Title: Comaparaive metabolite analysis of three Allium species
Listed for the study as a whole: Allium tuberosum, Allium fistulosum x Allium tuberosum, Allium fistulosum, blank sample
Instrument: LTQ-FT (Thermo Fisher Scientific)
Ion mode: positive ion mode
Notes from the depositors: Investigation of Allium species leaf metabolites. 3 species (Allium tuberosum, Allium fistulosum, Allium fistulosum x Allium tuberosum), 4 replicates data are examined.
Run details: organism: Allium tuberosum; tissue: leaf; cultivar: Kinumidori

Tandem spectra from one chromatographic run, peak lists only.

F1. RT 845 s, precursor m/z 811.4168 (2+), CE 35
> 666.097 12
> 679.865 32
> 680.538 26
> 722.669 10
> 736.563 100
> 737.508 21
> 787.882 9
> 788.507 8
> 793.241 6
> 793.991 6
> 801.684 6
> 1164.545 15
> 1165.550 9
> 1221.556 6

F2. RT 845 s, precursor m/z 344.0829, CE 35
> 103.119 5
> 114.108 1
> 132.088 1
> 149.088 48
> 160.022 4
> 161.085 3
> 166.020 1
> 178.022 62
> 178.992 100

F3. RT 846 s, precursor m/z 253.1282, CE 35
> 90.941 61
> 136.095 38
> 144.936 20
> 163.066 48
> 182.151 45
> 207.132 45
> 208.152 75
> 212.136 19
> 217.168 33
> 221.206 27
> 225.069 22
> 235.040 100
> 237.069 38
> 243.910 81

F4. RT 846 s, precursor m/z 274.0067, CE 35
> 177.209 15
> 200.999 17
> 217.127 28
> 228.079 54
> 229.179 19
> 229.934 38
> 232.173 34
> 233.082 28
> 236.810 22
> 246.163 51
> 255.157 78
> 256.159 100
> 257.112 38
> 264.777 39

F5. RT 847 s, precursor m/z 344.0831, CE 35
> 103.087 5
> 131.013 1
> 149.019 49
> 160.009 4
> 161.104 3
> 166.084 2
> 178.089 66
> 179.091 100

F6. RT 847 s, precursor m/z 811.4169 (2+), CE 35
> 665.865 10
> 680.097 50
> 681.057 6
> 722.314 7
> 723.060 7
> 736.594 100
> 737.477 24
> 788.225 20
> 793.255 8
> 801.643 8
> 1065.444 8
> 1164.522 16
> 1165.536 7
> 1221.482 7

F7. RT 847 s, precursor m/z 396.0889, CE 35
> 160.121 4
> 177.032 26
> 208.958 3
> 265.033 1
> 267.124 15
> 306.040 100
> 338.068 3
> 355.087 3

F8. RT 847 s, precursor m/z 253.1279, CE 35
> 90.979 61
> 136.063 57
> 162.955 75
> 182.165 26
> 197.125 33
> 207.062 76
> 208.139 93
> 210.952 26
> 212.065 36
> 216.975 29
> 225.043 58
> 235.126 100
> 236.998 87
> 243.940 70

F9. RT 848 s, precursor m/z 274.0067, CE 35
> 163.078 37
> 191.121 16
> 210.084 26
> 214.119 21
> 217.269 31
> 230.085 30
> 231.169 39
> 233.070 34
> 246.100 100
> 246.825 16
> 250.903 51
> 256.253 56
> 257.133 44
> 259.095 66

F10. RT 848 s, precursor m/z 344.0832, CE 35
> 103.072 5
> 131.973 1
> 149.140 50
> 160.019 4
> 161.126 2
> 166.216 1
> 178.101 60
> 179.122 100

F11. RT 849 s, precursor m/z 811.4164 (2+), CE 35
> 666.511 15
> 680.081 81
> 681.054 15
> 722.625 21
> 736.306 100
> 737.001 93
> 787.896 18
> 788.587 16
> 793.123 10
> 801.712 11
> 1065.504 11
> 1164.593 27
> 1165.543 15
> 1221.659 10

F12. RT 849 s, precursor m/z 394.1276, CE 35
> 143.976 1
> 162.014 3
> 230.074 7
> 247.126 4
> 248.035 12
> 265.075 100
> 319.057 4
> 330.155 1
> 376.162 2

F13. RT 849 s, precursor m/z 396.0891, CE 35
> 160.085 4
> 176.997 25
> 208.928 4
> 249.039 2
> 250.049 1
> 265.062 7
> 266.092 12
> 267.066 22
> 306.033 100
> 320.255 1
> 321.181 1
> 338.088 2
> 355.098 4
> 378.056 1

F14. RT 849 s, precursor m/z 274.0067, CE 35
> 205.247 17
> 209.827 19
> 215.936 18
> 217.210 17
> 228.097 100
> 230.227 20
> 232.779 39
> 241.132 17
> 246.075 33
> 251.019 55
> 255.218 84
> 256.150 48
> 259.148 18
> 265.316 24

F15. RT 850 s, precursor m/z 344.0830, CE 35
> 103.048 4
> 148.993 42
> 160.008 4
> 160.997 3
> 166.011 2
> 178.017 54
> 179.089 100

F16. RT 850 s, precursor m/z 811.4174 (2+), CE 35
> 666.102 20
> 679.839 41
> 680.493 43
> 722.701 23
> 736.319 90
> 736.989 100
> 737.913 10
> 788.143 28
> 793.132 12
> 801.750 12
> 1065.472 11
> 1164.565 28
> 1165.545 18
> 1221.618 11

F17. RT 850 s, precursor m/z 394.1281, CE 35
> 162.145 4
> 230.053 6
> 247.217 4
> 248.045 12
> 265.029 100
> 319.159 4
> 330.149 1
> 376.276 1

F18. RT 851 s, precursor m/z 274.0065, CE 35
> 185.785 9
> 188.999 10
> 200.190 11
> 201.970 12
> 210.055 11
> 212.134 29
> 215.197 11
> 227.982 78
> 230.204 17
> 232.291 14
> 233.025 19
> 246.019 35
> 250.768 37
> 256.176 100

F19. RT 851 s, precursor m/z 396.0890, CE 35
> 159.995 3
> 177.113 24
> 208.981 3
> 231.077 2
> 232.105 1
> 249.015 1
> 250.045 2
> 265.050 6
> 266.090 10
> 267.133 30
> 306.132 100
> 321.075 2
> 338.006 2
> 355.168 3

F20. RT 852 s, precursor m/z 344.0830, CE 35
> 103.121 5
> 132.133 1
> 149.053 46
> 160.145 4
> 161.114 3
> 166.114 2
> 178.094 61
> 179.060 100

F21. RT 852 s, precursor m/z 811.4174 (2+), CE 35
> 666.140 10
> 679.802 27
> 680.405 27
> 681.067 8
> 722.397 8
> 723.040 9
> 736.593 100
> 737.489 19
> 788.179 18
> 793.241 8
> 1065.436 8
> 1164.565 16
> 1165.552 11
> 1221.510 7

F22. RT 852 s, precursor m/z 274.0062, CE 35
> 157.173 37
> 185.082 29
> 203.194 17
> 212.184 18
> 214.145 29
> 215.862 21
> 228.005 80
> 230.002 23
> 232.940 33
> 246.150 39
> 256.123 100
> 257.032 27
> 260.736 22
> 267.941 17

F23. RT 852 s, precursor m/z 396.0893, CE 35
> 159.986 4
> 177.056 25
> 209.072 5
> 231.115 1
> 249.084 2
> 250.056 2
> 265.113 6
> 266.091 12
> 267.143 26
> 306.050 100
> 338.110 2
> 355.106 3
> 377.827 1

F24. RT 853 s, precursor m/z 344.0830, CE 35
> 103.098 5
> 149.039 49
> 160.114 5
> 161.053 3
> 166.109 1
> 178.098 64
> 179.042 100

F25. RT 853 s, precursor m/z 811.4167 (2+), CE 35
> 666.142 15
> 680.102 51
> 681.180 8
> 722.638 12
> 736.586 100
> 737.505 19
> 788.133 17
> 793.528 8
> 801.772 7
> 1065.501 7
> 1164.560 15
> 1165.605 10
> 1221.651 7
> 1222.617 5

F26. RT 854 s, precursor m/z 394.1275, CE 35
> 162.048 3
> 230.009 6
> 247.230 4
> 248.108 11
> 265.065 100
> 319.101 4
> 376.193 2

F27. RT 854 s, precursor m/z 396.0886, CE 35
> 160.043 3
> 177.008 26
> 208.968 3
> 249.051 1
> 265.073 5
> 266.151 10
> 267.121 21
> 306.007 100
> 320.684 1
> 337.951 3
> 355.044 3

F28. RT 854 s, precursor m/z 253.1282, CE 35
> 91.018 49
> 163.030 53
> 197.050 37
> 207.064 66
> 208.155 100
> 209.029 24
> 211.159 23
> 212.125 28
> 221.162 38
> 225.220 24
> 235.024 94
> 236.037 33
> 237.004 82
> 243.895 38

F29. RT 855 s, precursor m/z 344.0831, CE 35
> 103.108 5
> 149.134 47
> 160.056 5
> 161.043 3
> 166.152 2
> 178.074 56
> 179.077 100

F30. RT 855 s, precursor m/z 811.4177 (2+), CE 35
> 665.816 7
> 666.518 6
> 680.053 46
> 681.009 11
> 722.665 14
> 736.587 100
> 737.491 20
> 788.138 20
> 793.642 6
> 1065.508 8
> 1164.470 15
> 1165.553 10
> 1221.586 7
> 1222.529 5

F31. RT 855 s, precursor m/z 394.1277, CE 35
> 144.125 1
> 162.147 3
> 230.071 5
> 247.218 4
> 248.121 11
> 265.036 100
> 319.188 4
> 376.044 1

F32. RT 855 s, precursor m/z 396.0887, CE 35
> 160.099 4
> 177.091 25
> 209.025 4
> 265.177 2
> 266.898 20
> 306.038 100
> 338.165 2
> 348.172 1
> 355.002 2

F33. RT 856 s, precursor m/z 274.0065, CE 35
> 157.108 37
> 185.131 28
> 201.156 20
> 202.018 20
> 213.177 28
> 216.921 34
> 228.098 33
> 233.010 49
> 246.173 77
> 250.738 95
> 254.253 25
> 255.919 100
> 257.102 34
> 259.045 24

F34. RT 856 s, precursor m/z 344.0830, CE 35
> 103.090 5
> 131.084 1
> 132.093 1
> 149.109 50
> 160.035 4
> 161.103 2
> 166.087 1
> 178.056 60
> 179.016 100

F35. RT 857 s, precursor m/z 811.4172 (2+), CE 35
> 666.116 14
> 680.066 49
> 681.013 10
> 722.693 15
> 736.573 100
> 737.528 23
> 787.841 11
> 788.617 12
> 793.143 6
> 801.833 5
> 1065.478 7
> 1164.532 14
> 1165.539 12
> 1221.607 5

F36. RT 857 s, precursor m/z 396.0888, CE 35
> 159.970 4
> 177.052 22
> 209.008 4
> 231.156 1
> 249.016 1
> 265.031 2
> 266.300 6
> 267.083 18
> 306.068 100
> 338.105 2
> 355.134 3

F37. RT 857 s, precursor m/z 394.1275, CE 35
> 162.126 4
> 230.056 6
> 247.081 4
> 247.992 10
> 265.030 100
> 319.114 3
> 376.008 2

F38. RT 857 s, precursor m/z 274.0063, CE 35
> 157.197 33
> 185.058 13
> 192.150 17
> 202.182 12
> 206.016 14
> 228.136 44
> 229.946 29
> 232.154 17
> 232.945 45
> 246.225 58
> 250.777 18
> 255.127 41
> 256.195 100
> 257.113 40

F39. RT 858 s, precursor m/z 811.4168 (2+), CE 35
> 666.122 22
> 679.861 43
> 680.576 43
> 722.492 12
> 736.290 77
> 737.066 100
> 787.862 13
> 788.629 16
> 793.150 11
> 1065.471 9
> 1164.475 24
> 1165.583 14
> 1221.548 8
> 1222.546 7

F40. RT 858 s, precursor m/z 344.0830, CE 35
> 103.026 5
> 149.042 47
> 160.064 5
> 161.120 3
> 166.121 2
> 178.004 56
> 178.989 100

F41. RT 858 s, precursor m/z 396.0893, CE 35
> 143.169 1
> 160.078 4
> 177.031 25
> 208.962 4
> 249.056 1
> 265.138 4
> 266.305 7
> 267.166 18
> 306.046 100
> 338.066 2
> 355.149 4
> 378.168 1

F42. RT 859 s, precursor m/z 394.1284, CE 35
> 144.065 1
> 162.053 3
> 229.990 7
> 247.276 5
> 248.124 9
> 265.062 100
> 319.156 4
> 330.135 2
> 376.089 2

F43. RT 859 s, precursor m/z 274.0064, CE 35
> 129.074 30
> 153.123 26
> 156.046 25
> 157.023 35
> 175.107 33
> 185.067 26
> 212.212 32
> 227.996 72
> 232.918 53
> 246.134 58
> 250.736 80
> 256.163 100
> 257.072 70
> 265.257 34

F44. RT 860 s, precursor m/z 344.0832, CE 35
> 103.124 5
> 148.970 46
> 160.076 4
> 161.099 3
> 166.114 2
> 178.016 61
> 178.999 100

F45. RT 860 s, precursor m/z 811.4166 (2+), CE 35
> 666.076 21
> 679.852 47
> 680.474 52
> 722.736 27
> 736.344 100
> 736.986 86
> 737.601 23
> 788.131 33
> 793.227 16
> 801.766 11
> 1065.435 13
> 1164.496 33
> 1165.505 17
> 1221.541 12

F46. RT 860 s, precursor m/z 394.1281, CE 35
> 144.078 1
> 162.169 4
> 230.145 5
> 247.171 4
> 248.115 12
> 265.094 100
> 319.146 5
> 330.179 1
> 376.081 2

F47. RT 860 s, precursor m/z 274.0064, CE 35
> 172.949 15
> 200.933 19
> 210.177 26
> 217.235 20
> 228.007 43
> 230.010 35
> 232.951 28
> 245.166 17
> 246.087 55
> 251.241 30
> 255.170 44
> 256.035 100
> 256.981 25
> 264.954 41

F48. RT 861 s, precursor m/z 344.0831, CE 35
> 103.019 5
> 131.086 1
> 132.161 1
> 149.103 52
> 160.037 4
> 161.039 5
> 166.128 2
> 178.103 61
> 179.048 100

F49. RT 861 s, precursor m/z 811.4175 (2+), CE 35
> 666.077 14
> 679.812 26
> 680.417 22
> 681.052 7
> 722.647 14
> 736.583 100
> 737.480 18
> 788.125 18
> 793.678 9
> 801.793 7
> 1065.439 6
> 1164.549 18
> 1165.544 10
> 1221.630 7

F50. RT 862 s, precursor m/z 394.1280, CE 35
> 162.127 4
> 229.991 6
> 247.178 5
> 248.101 10
> 265.045 100
> 319.185 4
> 330.207 1
> 376.228 3

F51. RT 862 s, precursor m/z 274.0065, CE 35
> 129.047 15
> 182.059 13
> 185.063 17
> 188.024 13
> 217.061 14
> 228.087 44
> 229.842 30
> 232.964 23
> 244.127 16
> 246.158 24
> 250.929 20
> 255.150 41
> 256.112 100
> 257.019 43

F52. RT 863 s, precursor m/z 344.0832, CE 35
> 103.036 5
> 132.100 1
> 149.019 45
> 160.022 4
> 161.109 3
> 166.099 2
> 178.014 60
> 179.007 100
> 326.009 1

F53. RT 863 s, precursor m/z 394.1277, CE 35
> 144.069 1
> 162.124 4
> 230.148 6
> 247.164 3
> 248.099 10
> 265.098 100
> 319.079 4
> 376.243 1

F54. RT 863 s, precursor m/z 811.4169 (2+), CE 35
> 666.035 12
> 679.803 24
> 680.505 31
> 722.644 14
> 736.598 100
> 737.542 17
> 788.059 18
> 793.173 7
> 794.054 7
> 801.750 7
> 1065.508 6
> 1164.577 16
> 1165.560 10
> 1221.619 7

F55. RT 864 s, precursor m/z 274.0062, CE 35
> 201.194 35
> 203.130 21
> 210.053 13
> 228.170 17
> 230.097 12
> 232.240 18
> 232.991 37
> 245.273 19
> 246.208 27
> 250.853 51
> 256.196 100
> 257.170 25
> 261.800 14
> 264.747 18

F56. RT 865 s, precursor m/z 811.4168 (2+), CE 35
> 665.760 5
> 666.541 9
> 679.918 25
> 680.600 24
> 722.660 13
> 736.602 100
> 737.547 15
> 788.186 17
> 793.256 7
> 801.710 6
> 1065.462 6
> 1164.591 14
> 1165.556 8
> 1221.612 7

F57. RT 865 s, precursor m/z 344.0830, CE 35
> 103.133 5
> 149.116 47
> 160.073 4
> 161.158 4
> 166.129 2
> 178.087 59
> 179.030 100

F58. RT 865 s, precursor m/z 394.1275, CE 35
> 162.169 3
> 230.014 6
> 247.017 3
> 248.062 11
> 265.072 100
> 319.242 4
> 376.115 2

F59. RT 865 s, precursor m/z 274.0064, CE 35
> 129.151 22
> 135.029 12
> 175.194 24
> 184.881 28
> 193.149 17
> 201.206 13
> 210.163 23
> 212.107 20
> 228.137 45
> 233.010 53
> 246.122 43
> 255.262 26
> 255.968 100
> 264.704 32

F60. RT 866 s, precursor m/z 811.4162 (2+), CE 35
> 666.055 15
> 680.108 45
> 681.021 6
> 722.607 13
> 736.595 100
> 737.530 15
> 788.102 18
> 788.965 6
> 793.205 7
> 801.738 7
> 1065.445 8
> 1164.500 16
> 1165.543 10
> 1221.570 7

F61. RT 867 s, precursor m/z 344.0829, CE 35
> 103.093 5
> 130.092 1
> 131.076 1
> 132.163 2
> 149.100 48
> 160.100 5
> 161.057 3
> 178.093 62
> 179.119 100
> 276.119 1
> 327.186 1

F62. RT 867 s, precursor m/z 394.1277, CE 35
> 162.047 3
> 229.957 7
> 247.206 5
> 248.095 12
> 265.065 100
> 319.049 3
> 376.134 2

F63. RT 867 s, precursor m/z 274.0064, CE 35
> 129.087 17
> 184.955 28
> 201.114 15
> 203.259 12
> 217.159 14
> 227.993 27
> 229.203 14
> 230.041 15
> 231.852 12
> 232.958 24
> 246.157 25
> 256.185 100
> 256.926 20
> 259.297 19

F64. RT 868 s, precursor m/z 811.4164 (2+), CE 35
> 666.082 12
> 679.858 22
> 680.480 28
> 722.718 10
> 736.603 100
> 737.571 13
> 787.779 9
> 788.552 10
> 793.630 7
> 801.846 7
> 1065.510 7
> 1164.571 16
> 1165.553 8
> 1221.615 7

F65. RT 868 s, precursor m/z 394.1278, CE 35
> 162.088 4
> 230.032 6
> 247.163 4
> 248.087 12
> 265.074 100
> 319.068 5
> 376.180 2

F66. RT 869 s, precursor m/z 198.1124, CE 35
> 181.108 100

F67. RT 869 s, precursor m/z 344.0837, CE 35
> 103.103 5
> 149.038 46
> 160.092 5
> 161.058 3
> 166.140 1
> 178.073 56
> 179.054 100
> 275.925 1
> 306.767 2

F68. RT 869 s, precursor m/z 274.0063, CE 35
> 129.101 20
> 167.061 15
> 169.004 12
> 185.173 28
> 203.215 10
> 227.910 27
> 230.060 13
> 233.001 12
> 239.002 16
> 246.010 21
> 255.111 23
> 255.996 100
> 256.923 36
> 265.026 11

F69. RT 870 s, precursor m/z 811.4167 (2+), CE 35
> 666.129 13
> 680.077 44
> 680.991 9
> 722.688 11
> 736.614 100
> 737.513 18
> 788.144 15
> 793.216 5
> 793.898 5
> 801.695 7
> 1065.506 8
> 1164.572 18
> 1165.450 9
> 1221.633 9

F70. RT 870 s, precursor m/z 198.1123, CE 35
> 181.099 100

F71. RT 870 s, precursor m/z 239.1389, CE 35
> 95.010 15
> 167.853 13
> 169.007 13
> 171.134 13
> 194.123 30
> 194.999 33
> 197.875 68
> 206.211 19
> 211.118 45
> 216.221 17
> 218.064 40
> 220.979 86
> 223.013 100
> 236.849 13

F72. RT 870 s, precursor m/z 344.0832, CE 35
> 103.012 5
> 132.039 1
> 149.062 50
> 160.083 5
> 161.158 4
> 166.166 2
> 178.083 70
> 179.062 100
> 275.944 2
> 306.699 2
> 326.080 2
> 327.233 1

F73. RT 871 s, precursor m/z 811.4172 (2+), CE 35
> 666.093 10
> 679.893 28
> 680.560 26
> 722.657 13
> 736.619 100
> 737.593 14
> 787.852 9
> 788.657 13
> 793.171 5
> 801.708 5
> 1065.492 7
> 1164.525 14
> 1165.489 9
> 1221.554 7

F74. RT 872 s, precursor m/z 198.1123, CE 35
> 181.136 100

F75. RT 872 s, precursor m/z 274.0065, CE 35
> 167.145 35
> 185.077 44
> 199.993 11
> 210.007 11
> 217.180 10
> 227.991 18
> 229.940 20
> 232.056 26
> 233.018 30
> 238.864 13
> 246.149 21
> 250.911 9
> 256.145 81
> 256.992 100

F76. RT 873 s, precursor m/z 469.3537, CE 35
> 260.252 11
> 307.207 20
> 350.984 52
> 362.974 21
> 378.982 11
> 396.259 15
> 405.203 21
> 423.103 13
> 427.903 19
> 432.865 19
> 437.105 11
> 451.084 100
> 452.334 20
> 459.842 21

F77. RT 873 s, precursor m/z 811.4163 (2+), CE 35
> 666.507 8
> 680.062 48
> 681.040 10
> 722.570 10
> 736.652 100
> 737.575 18
> 788.115 18
> 789.035 6
> 793.511 6
> 801.672 6
> 1065.475 7
> 1164.545 16
> 1165.583 9
> 1221.546 6

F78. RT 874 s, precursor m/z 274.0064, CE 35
> 129.155 15
> 185.086 33
> 210.113 16
> 212.146 18
> 215.246 11
> 227.978 30
> 230.121 25
> 231.869 16
> 232.912 32
> 246.097 37
> 256.291 100
> 257.079 86
> 259.090 13
> 264.846 21

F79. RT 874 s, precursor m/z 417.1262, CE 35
> 199.120 7
> 217.102 13
> 251.187 10
> 257.117 7
> 264.156 10
> 274.007 6
> 296.154 11
> 320.104 100
> 348.125 10
> 371.208 22
> 372.127 93
> 388.041 9
> 399.103 41
> 400.183 95

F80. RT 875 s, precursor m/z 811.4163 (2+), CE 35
> 666.122 18
> 680.101 54
> 681.000 12
> 722.580 16
> 736.599 100
> 737.492 25
> 788.066 19
> 793.560 10
> 801.705 9
> 1065.503 8
> 1164.557 18
> 1165.547 13
> 1221.594 9
> 1222.669 6

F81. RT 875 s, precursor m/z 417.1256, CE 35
> 199.065 8
> 217.062 17
> 251.233 10
> 257.062 7
> 264.145 15
> 296.208 12
> 320.195 98
> 348.085 11
> 371.076 20
> 372.081 100
> 388.150 7
> 399.077 49
> 400.086 99
> 408.178 8

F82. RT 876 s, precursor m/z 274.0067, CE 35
> 167.070 14
> 169.103 23
> 171.923 19
> 185.162 44
> 211.998 14
> 227.954 43
> 230.147 23
> 232.892 66
> 238.938 14
> 246.291 59
> 250.731 19
> 253.788 18
> 256.122 81
> 256.986 100

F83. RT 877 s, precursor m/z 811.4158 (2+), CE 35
> 665.759 12
> 666.560 13
> 680.072 78
> 681.030 16
> 722.700 23
> 736.350 100
> 737.061 96
> 788.118 35
> 793.202 10
> 801.772 9
> 1065.502 13
> 1164.542 25
> 1165.538 17
> 1221.535 11

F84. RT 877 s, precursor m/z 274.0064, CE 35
> 185.201 31
> 210.128 29
> 218.192 19
> 228.073 40
> 230.112 37
> 232.163 28
> 233.026 29
> 246.135 68
> 247.224 21
> 251.144 27
> 255.119 67
> 256.155 100
> 256.946 66
> 258.984 26

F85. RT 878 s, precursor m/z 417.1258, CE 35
> 199.044 7
> 217.142 13
> 251.126 12
> 256.994 7
> 264.194 15
> 296.165 9
> 320.029 97
> 348.113 11
> 371.120 19
> 372.131 100
> 388.087 7
> 399.063 42
> 400.186 92
> 408.209 11

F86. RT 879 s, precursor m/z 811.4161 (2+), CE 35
> 666.044 14
> 679.783 26
> 680.539 28
> 722.584 9
> 736.591 100
> 737.636 19
> 787.829 7
> 788.546 14
> 793.176 9
> 801.718 6
> 1065.492 6
> 1164.547 14
> 1165.538 8
> 1221.500 6

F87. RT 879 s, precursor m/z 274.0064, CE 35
> 129.158 46
> 185.055 19
> 189.219 16
> 203.038 20
> 210.174 18
> 228.189 43
> 230.063 23
> 232.052 29
> 232.925 33
> 246.187 19
> 255.222 26
> 256.066 100
> 257.021 76
> 258.200 26

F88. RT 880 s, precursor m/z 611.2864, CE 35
> 195.074 13
> 366.239 12
> 368.195 7
> 369.211 12
> 397.247 45
> 398.238 100
> 399.320 16
> 436.281 8
> 437.183 14
> 448.212 40
> 449.233 94
> 450.283 18
> 578.218 31
> 579.277 9

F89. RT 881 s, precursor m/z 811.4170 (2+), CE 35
> 665.832 9
> 666.611 8
> 680.120 48
> 680.965 11
> 722.689 16
> 736.643 100
> 737.577 19
> 788.148 16
> 793.608 6
> 801.972 6
> 1065.559 6
> 1164.583 19
> 1165.549 12
> 1222.633 6

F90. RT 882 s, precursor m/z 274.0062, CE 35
> 175.123 14
> 184.964 41
> 186.155 22
> 209.994 36
> 214.213 16
> 216.002 25
> 217.128 33
> 227.991 43
> 229.170 12
> 232.959 16
> 246.139 96
> 255.214 78
> 256.136 100
> 257.117 90

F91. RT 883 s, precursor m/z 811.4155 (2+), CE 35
> 666.032 13
> 680.082 46
> 680.953 9
> 722.608 12
> 736.610 100
> 737.529 14
> 788.127 18
> 792.889 5
> 793.743 6
> 801.699 7
> 1065.467 7
> 1164.578 16
> 1165.549 10
> 1221.615 6
